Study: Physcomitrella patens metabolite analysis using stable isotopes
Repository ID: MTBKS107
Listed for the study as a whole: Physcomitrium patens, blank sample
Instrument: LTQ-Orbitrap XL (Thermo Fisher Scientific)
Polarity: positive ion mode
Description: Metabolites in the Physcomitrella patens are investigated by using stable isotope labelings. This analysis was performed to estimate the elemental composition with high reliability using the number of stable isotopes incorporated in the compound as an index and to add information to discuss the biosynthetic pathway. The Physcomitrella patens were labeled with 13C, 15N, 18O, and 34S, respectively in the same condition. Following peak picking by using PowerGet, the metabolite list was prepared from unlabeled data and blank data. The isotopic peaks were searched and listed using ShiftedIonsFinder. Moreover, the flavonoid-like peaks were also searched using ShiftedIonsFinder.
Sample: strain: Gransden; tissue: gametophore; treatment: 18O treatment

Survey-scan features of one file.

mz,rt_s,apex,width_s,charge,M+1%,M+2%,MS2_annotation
301.080,1087,4.3e5,12,1,14,-,
299.076,1087,3.8e5,12,1,13,-,
303.085,1087,3.2e5,12,1,12,-,
165.043,1087,3.2e5,10,1,7,-,
167.047,1087,2.0e5,10,1,6,-,
295.129,1092,7.2e5,10,1,15,1,
390.139,1101,1.3e6,12,1,17,-,
392.144,1101,4.3e5,12,1,15,10,
355.102,1101,3.6e5,12,1,18,-,
337.092,1101,1.7e5,10,1,14,30,
206.657,1102,6.0e6,10,2,27,-,
412.307,1102,2.5e6,12,1,26,3,
187.152,1102,3.7e5,12,2,23,-,
373.296,1104,2.2e5,12,1,25,-,
186.956,1104,2.2e5,6,-,-,-,
404.155,1104,2.0e5,10,1,14,4,
344.134,1110,3.9e5,11,1,15,17,
296.161,1117,4.4e5,9,1,16,-,
207.159,1117,3.7e5,11,-,-,-,
229.155,1119,7.0e5,8,1,12,1,
337.212,1119,3.5e5,8,1,18,3,
418.134,1119,2.7e5,8,1,15,6,
378.649,1119,1.8e5,8,2,37,-,
186.956,1121,3.3e5,50,1,4,-,
158.961,1121,1.8e5,20,1,2,-,
386.647,1123,2.4e5,22,2,41,-,
424.172,1123,1.7e5,9,1,21,3,
316.212,1126,3.4e5,12,1,16,-,
158.003,1126,1.9e5,39,-,-,-,
428.176,1128,3.7e5,10,1,16,4,
130.159,1128,3.2e5,16,1,9,-,
393.139,1128,2.7e5,12,1,17,-,
158.003,1131,2.0e5,12,-,-,-,
274.238,1133,2.3e5,12,1,16,17,
260.258,1138,3.8e5,30,1,16,15,
130.159,1141,3.1e5,17,-,-,-,
273.217,1143,3.9e5,10,1,15,-,
374.145,1146,2.6e5,12,1,16,-,
378.649,1148,2.0e5,25,2,46,-,
334.140,1168,8.4e5,12,1,17,2,
158.003,1168,1.8e5,45,-,-,-,
274.238,1171,2.1e5,9,1,14,19,
404.155,1173,9.2e5,11,1,19,6,
333.097,1173,1.8e5,11,1,17,-,
273.217,1178,9.8e6,11,1,15,1,
186.956,1180,3.7e5,11,-,-,-,
158.961,1180,2.2e5,18,-,-,-,
259.202,1184,2.6e5,11,1,13,-,
548.161,1189,3.2e5,12,1,24,60,
531.135,1189,1.9e5,12,1,22,58,
395.097,1198,2.4e5,10,1,19,-,
430.134,1198,2.0e5,10,1,21,-,
382.161,1203,1.5e6,9,1,18,2,
186.956,1203,2.9e5,17,-,-,-,
232.980,1203,2.4e5,96,1,4,-,
273.217,1213,4.1e5,13,1,15,-,
305.189,1213,2.7e5,13,1,13,-,
186.956,1220,3.1e5,10,-,-,-,
158.961,1220,2.0e5,30,-,-,-,
390.140,1223,2.3e5,10,1,19,-,
287.233,1230,3.5e6,12,1,16,1,
307.202,1232,4.8e5,12,1,18,1,
424.181,1240,1.8e5,10,1,18,7,
340.160,1242,4.0e5,12,1,14,5,
518.217,1245,6.1e5,17,1,25,24,
186.956,1245,2.0e5,22,-,-,-,
430.134,1247,5.7e5,12,1,20,11,
413.108,1247,4.0e5,12,1,19,10,
395.097,1247,3.4e5,12,1,18,8,
410.202,1247,2.8e5,12,1,18,-,
412.206,1247,2.1e5,12,1,18,-,
375.165,1247,2.1e5,12,1,18,-,
393.176,1247,2.0e5,12,1,16,-,
392.218,1252,3.8e5,12,1,22,7,
360.129,1254,6.8e5,12,1,16,3,
460.145,1264,3.3e5,10,1,20,-,
384.186,1266,2.2e5,10,1,14,-,
287.233,1268,4.2e7,10,1,16,1,
573.459,1268,1.2e6,10,1,31,5,
158.003,1274,1.9e5,26,-,-,-,
352.160,1285,6.7e5,11,1,14,-,
490.228,1290,1.8e5,9,1,19,31,
360.129,1292,5.7e6,10,1,17,4,
346.212,1292,5.5e6,11,1,20,1,
702.224,1292,1.2e6,8,1,34,11,
212.118,1292,9.5e5,8,1,14,-,
276.144,1292,8.7e5,10,1,14,2,
591.156,1292,5.9e5,8,1,26,7,
325.092,1292,4.6e5,10,1,13,3,
497.114,1292,3.4e5,8,1,17,7,
289.071,1292,2.8e5,10,1,16,3,
479.103,1292,2.3e5,8,1,15,-,
685.197,1292,2.3e5,8,1,31,11,
220.082,1292,1.8e5,10,1,8,-,
158.003,1310,1.9e5,47,-,-,-,
186.956,1310,1.9e5,27,1,4,-,
321.217,1316,5.5e5,10,1,19,-,
212.165,1316,3.9e5,12,1,11,-,
426.197,1320,2.2e5,12,1,18,13,
378.185,1325,4.3e5,15,-,-,-,
288.291,1330,2.3e5,12,1,16,14,
412.220,1335,3.3e6,12,1,19,-,
414.224,1335,2.1e6,12,1,19,5,
395.193,1335,1.8e6,12,1,19,-,
397.197,1335,1.2e6,12,1,17,4,
377.182,1335,8.7e5,12,-,-,-,
379.187,1335,5.6e5,12,1,18,3,
321.219,1335,3.4e5,12,1,19,-,
186.956,1359,2.1e5,22,1,3,-,
360.228,1361,1.1e7,12,1,22,3,
290.160,1361,1.9e6,10,1,14,1,
384.186,1361,2.4e5,12,1,15,4,
234.097,1361,2.1e5,10,1,9,-,
364.223,1363,2.0e5,14,1,21,-,
393.175,1365,8.4e5,11,1,18,3,
410.202,1381,1.3e6,12,1,18,4,
393.176,1381,1.1e6,9,1,18,4,
438.233,1381,1.8e5,9,1,19,-,
1118.262,1386,6.4e5,11,1,50,8,
1118.462,1386,6.3e5,11,1,31,5,
1118.662,1386,6.1e5,11,1,19,2,
1118.862,1386,5.5e5,11,1,16,3,
1118.062,1386,5.3e5,11,1,72,9,
1117.861,1386,3.9e5,11,-,-,-,
1115.263,1388,2.0e6,11,1,38,5,
1115.463,1388,2.0e6,13,1,29,4,
1115.063,1388,1.9e6,13,1,54,8,
1115.663,1388,1.6e6,13,1,23,13,
1114.863,1388,1.6e6,13,1,83,14,
1114.663,1388,1.2e6,13,-,-,-,
1114.463,1388,6.4e5,13,-,-,-,
1393.326,1388,2.1e5,11,2,138,-,
1114.262,1388,2.0e5,11,-,-,-,
395.191,1390,2.3e5,11,1,18,-,
186.956,1404,2.0e5,68,-,-,-,
354.176,1409,3.8e5,10,1,14,-,
356.180,1409,2.4e5,10,1,14,-,
490.228,1417,5.7e5,10,1,23,28,
473.202,1417,2.9e5,10,1,23,27,
207.138,1417,2.5e5,10,1,12,17,
172.133,1419,1.9e5,17,1,9,-,
637.275,1433,1.1e6,30,1,35,79,
635.271,1433,8.2e5,33,1,38,-,
641.284,1433,5.5e5,30,1,32,29,
388.160,1440,3.1e5,9,1,17,9,
1115.263,1449,3.5e5,17,1,32,4,
1115.063,1449,2.8e5,17,1,55,10,
1115.463,1449,2.8e5,17,1,30,-,
1114.863,1449,2.6e5,17,1,89,17,
1115.664,1449,2.4e5,17,1,25,-,
450.187,1460,3.4e5,13,1,22,45,
571.087,1484,4.0e5,13,1,34,92,
575.096,1484,2.8e5,15,1,29,57,
637.275,1490,1.5e6,22,1,35,80,
635.271,1490,1.1e6,22,1,37,-,
641.284,1490,7.5e5,22,1,31,29,
102.091,1495,1.8e5,9,-,-,-,
258.243,1499,3.4e5,10,1,17,-,
457.207,1520,3.5e5,13,1,24,26,
287.055,1525,3.3e5,13,1,16,-,
426.233,1532,6.7e5,10,1,19,6,
409.207,1532,5.2e5,13,1,19,5,
353.144,1532,2.2e5,13,1,14,6,
163.133,1565,3.5e5,10,1,9,-,C8H19O3+
163.133,1571,3.6e5,10,1,9,-,C8H19O3+
186.956,1591,2.8e5,10,-,-,-,
158.961,1591,1.8e5,38,1,2,-,
207.159,1614,1.3e6,14,1,11,1,
224.186,1614,9.4e5,14,1,11,1,
252.217,1614,3.4e5,14,1,10,-,
571.087,1616,2.0e5,17,1,35,110,
575.096,1616,1.7e5,14,1,27,51,
186.956,1659,3.4e5,15,-,-,-,
575.107,1659,2.6e5,13,1,33,74,
573.103,1661,2.2e5,13,1,34,-,
289.071,1694,2.0e5,10,1,15,-,
442.228,1701,1.0e7,13,1,21,8,
866.423,1701,8.5e5,9,1,41,18,
249.061,1701,7.5e5,13,1,10,4,
351.129,1701,7.3e5,13,1,15,4,
369.139,1701,5.6e5,13,1,14,5,
425.202,1701,4.7e5,13,1,19,5,
849.396,1701,3.6e5,9,1,40,19,
447.184,1701,3.1e5,13,1,16,5,
231.050,1701,2.9e5,13,1,8,3,
478.113,1701,2.6e5,11,1,15,4,
470.260,1701,2.3e5,9,1,18,6,
247.045,1701,2.3e5,13,1,9,4,
177.149,1701,2.3e5,13,1,7,-,
317.123,1701,1.9e5,13,1,15,5,
333.118,1701,1.8e5,13,1,14,4,
186.956,1705,3.4e5,26,1,3,-,
158.961,1705,2.0e5,26,-,-,-,
186.956,1730,1.8e5,35,-,-,-,
320.170,1735,7.0e5,10,1,14,1,
539.249,1738,7.3e5,15,1,30,92,
543.257,1738,3.5e5,15,1,25,7,
287.055,1750,2.4e5,15,1,15,-,
289.059,1750,1.8e5,15,1,14,-,
186.956,1765,2.2e5,38,-,-,-,
539.249,1776,2.4e5,10,1,31,92,
102.091,1786,1.9e5,56,-,-,-,C5H12NO+
571.087,1803,3.4e5,15,1,33,84,
575.096,1803,2.3e5,15,1,29,70,
575.097,1834,2.0e5,18,1,28,76,
571.087,1836,2.8e5,18,1,34,86,
102.091,1841,1.8e5,25,-,-,-,
213.149,1861,3.6e5,13,1,13,-,
102.091,1892,2.0e5,18,-,-,-,
244.191,1894,4.7e5,13,1,13,-,
102.091,1899,2.1e5,10,-,-,-,
102.091,1938,2.0e5,41,-,-,-,
102.091,1966,2.3e5,25,-,-,-,
304.285,1979,2.3e5,10,1,18,-,
102.092,1979,1.8e5,20,-,-,-,
102.091,2014,2.2e5,19,-,-,-,
228.269,2028,6.0e5,13,1,16,-,
102.091,2051,2.2e5,18,-,-,-,
102.091,2066,2.0e5,23,-,-,-,
102.091,2099,2.3e5,35,-,-,-,
102.091,2116,2.7e5,15,1,5,-,
228.196,2131,9.6e5,21,1,14,1,
102.091,2131,2.6e5,26,-,-,-,
223.063,2142,1.2e6,19,1,7,10,
224.063,2142,1.8e5,19,1,2,6,
102.091,2145,2.4e5,15,-,-,-,
102.092,2202,2.1e5,12,-,-,-,C5H12NO+
387.180,2204,5.4e6,14,1,25,2,
404.207,2204,4.9e6,14,1,25,2,
790.380,2204,2.1e6,10,1,48,13,
432.238,2204,1.9e6,21,1,27,3,
418.222,2204,1.3e6,21,1,26,3,
285.133,2204,2.4e5,12,1,12,-,
474.249,2204,2.4e5,14,1,26,3,
489.227,2204,1.8e5,10,1,35,-,
165.076,2204,1.8e5,12,1,5,-,
249.206,2206,2.7e6,21,1,13,1,
266.233,2206,1.1e6,19,1,14,1,
294.264,2206,3.1e5,24,1,17,-,
488.264,2206,2.2e5,12,1,30,4,
280.248,2206,2.0e5,24,1,12,-,
256.300,2229,4.7e5,10,1,19,1,
102.091,2242,2.7e5,14,-,-,-,
102.091,2253,2.1e5,26,-,-,-,
102.091,2293,1.9e5,11,-,-,-,
102.091,2301,2.2e5,14,-,-,-,
102.091,2320,1.8e5,17,-,-,-,
102.091,2365,2.5e5,36,-,-,-,
502.293,2365,1.7e5,11,1,26,-,
502.293,2397,2.2e5,14,1,24,-,
284.331,2416,2.8e5,13,1,19,-,
102.091,2416,2.2e5,38,-,-,-,
544.340,2419,4.1e5,13,1,27,4,
520.340,2424,6.9e5,16,1,28,4,
343.266,2430,1.9e5,159,1,19,3,
460.269,2440,1.8e6,18,1,28,3,
446.254,2440,1.7e6,18,1,28,3,
102.091,2440,2.2e5,26,-,-,-,
415.211,2442,3.8e6,11,1,27,3,
432.238,2442,3.1e6,16,1,25,3,
846.442,2442,1.0e6,11,1,57,16,
502.280,2442,1.9e5,13,1,28,4,
516.296,2442,1.9e5,11,1,30,5,
358.368,2454,1.9e5,15,1,23,-,
544.340,2456,2.9e5,16,1,32,4,
271.242,2459,2.2e5,16,1,21,-,
102.091,2462,2.0e5,14,-,-,-,
102.091,2473,2.1e5,30,-,-,-,
933.634,2489,4.5e5,270,1,32,-,
217.180,2508,1.8e5,16,1,11,-,
591.498,2514,4.3e5,273,-,-,-,
454.293,2514,2.7e5,14,1,20,-,
915.604,2514,2.3e5,281,-,-,-,
754.555,2514,1.9e5,275,1,26,-,
753.551,2522,4.0e5,281,-,-,-,
932.631,2524,8.0e5,275,-,-,-,
223.064,2530,3.6e5,19,1,5,10,
297.083,2530,3.2e5,19,-,-,-,
592.502,2533,1.7e5,273,-,-,-,
102.091,2585,1.8e5,36,-,-,-,
678.471,2596,2.2e5,58,1,38,-,
102.091,2596,1.9e5,22,-,-,-,
621.271,2599,2.1e5,77,1,39,59,
496.340,2621,5.9e5,19,1,27,3,
954.616,2665,3.4e5,58,1,56,-,
762.492,2665,3.3e5,42,1,43,10,
613.483,2670,2.4e5,61,1,46,10,
650.440,2681,3.9e5,41,1,35,7,
801.552,2761,2.8e5,130,1,52,14,
568.428,2769,3.0e5,46,1,43,13,
551.425,2769,2.1e5,60,1,45,9,
389.112,2802,2.5e5,19,1,6,15,
327.272,2820,2.1e5,625,-,-,-,
338.342,2830,1.6e6,57,1,24,-,
1004.632,2838,2.0e5,42,1,61,21,
818.578,2900,1.5e6,65,1,53,15,
639.499,2900,5.6e5,65,1,45,10,
801.552,2900,3.0e5,68,1,53,14,
623.287,2919,2.8e5,35,1,37,61,
764.531,2954,1.2e6,27,1,51,16,
585.452,2954,6.3e5,27,1,40,8,
747.505,2954,2.0e5,27,1,44,13,
980.632,2983,2.1e5,41,1,61,22,
768.563,2986,2.1e6,66,1,48,13,
589.483,2986,1.0e6,52,1,42,9,
751.537,2986,4.3e5,52,1,47,11,
782.579,2986,2.7e5,47,1,48,12,
429.373,2999,2.0e5,61,1,29,4,
750.480,3004,2.0e5,13,1,42,14,
463.131,3020,1.8e5,14,1,24,20,
726.480,3028,2.2e5,11,1,43,11,
980.632,3037,3.5e5,31,1,57,22,
731.438,3037,2.2e5,20,1,46,13,
748.464,3040,4.3e5,23,1,46,13,
930.616,3045,4.3e5,31,1,53,22,
724.464,3065,3.1e5,14,1,40,10,
680.481,3091,4.9e5,70,-,-,-,
924.271,3091,2.2e5,56,1,80,67,
663.454,3091,2.1e5,76,1,46,9,
794.579,3110,7.1e5,31,1,51,12,
694.497,3110,3.6e5,70,1,46,10,
681.485,3110,2.2e5,70,-,-,-,
708.512,3110,1.7e5,67,1,47,10,
956.632,3119,3.4e5,25,1,54,-,
607.292,3138,7.2e5,8,-,-,-,
665.525,3146,3.1e5,10,1,51,11,
607.301,3148,2.1e6,12,-,-,-,
610.309,3148,4.8e5,17,-,-,-,
607.293,3155,2.1e6,15,-,-,-,
1006.651,3177,2.3e5,20,1,59,22,
554.179,3197,2.9e5,15,1,49,24,
766.551,3241,5.3e5,30,1,47,16,
934.661,3284,5.6e5,52,1,54,18,
834.622,3318,1.8e5,40,1,53,14,
820.606,3321,6.6e5,46,1,51,15,
628.202,3382,2.3e5,21,1,57,30,
167.015,3411,2.3e6,7,-,-,-,
184.988,3411,1.0e6,7,1,4,39,
139.990,3411,4.7e5,7,-,-,-,
478.294,3411,2.4e5,7,-,-,-,
141.985,3411,1.8e5,7,-,-,-,
